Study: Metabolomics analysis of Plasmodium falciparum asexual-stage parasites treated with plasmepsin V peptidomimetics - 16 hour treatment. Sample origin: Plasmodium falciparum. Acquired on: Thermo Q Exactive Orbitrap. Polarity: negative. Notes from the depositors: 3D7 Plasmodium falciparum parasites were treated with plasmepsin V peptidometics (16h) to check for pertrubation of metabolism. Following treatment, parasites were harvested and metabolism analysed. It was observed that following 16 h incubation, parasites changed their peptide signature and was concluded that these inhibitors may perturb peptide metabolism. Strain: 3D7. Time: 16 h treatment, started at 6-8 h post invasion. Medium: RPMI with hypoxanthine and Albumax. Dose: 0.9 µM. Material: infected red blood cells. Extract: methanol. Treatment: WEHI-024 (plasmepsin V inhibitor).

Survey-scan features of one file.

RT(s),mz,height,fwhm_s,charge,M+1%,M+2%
885,188.981,1.5e5,17,-,-,-
885,277.033,1.4e5,14,-,-,-
885,87.009,1.3e5,20,-,-,-
885,435.031,1.3e5,12,-,-,-
885,396.838,1.3e5,20,-,-,-
885,334.838,1.0e5,20,-,-,-
885,125.025,9.7e4,19,-,-,-
885,398.914,7.6e4,8,-,-,-
885,262.005,6.0e4,7,-,-,-
885,236.957,5.3e4,12,-,-,-
886,243.039,2.5e5,11,-,-,-
886,416.925,2.0e5,21,-,-,-
886,238.937,1.9e5,17,-,-,-
886,256.947,1.7e5,14,-,-,-
886,401.037,1.6e5,10,-,-,-
886,356.904,1.4e5,20,-,-,-
886,254.968,1.1e5,13,-,-,-
886,336.913,1.0e5,11,-,-,-
886,273.050,9.9e4,9,-,-,-
886,316.968,9.2e4,11,-,-,-
886,303.060,8.5e4,10,-,-,-
886,237.125,6.2e4,14,-,-,-
886,654.793,6.1e4,12,-,-,-
886,414.945,5.3e4,8,-,-,-
886,378.971,5.3e4,9,-,-,-
887,280.995,3.5e5,11,-,-,-
887,154.975,2.0e5,17,-,-,-
887,266.872,1.5e5,16,-,-,-
887,145.086,1.3e5,9,-,-,-
887,109.041,1.2e5,10,-,-,-
887,294.903,1.0e5,14,-,-,-
887,100.965,9.5e4,18,-,-,-
887,167.044,8.5e4,12,-,-,-
887,160.925,7.4e4,10,-,-,-
887,440.972,5.6e4,8,-,-,-
887,282.990,5.5e4,12,-,-,-
887,581.102,5.4e4,4,-,-,-
887,778.796,5.3e4,3,-,-,-
887,404.784,5.3e4,8,-,-,-
888,363.081,3.2e5,11,-,-,-
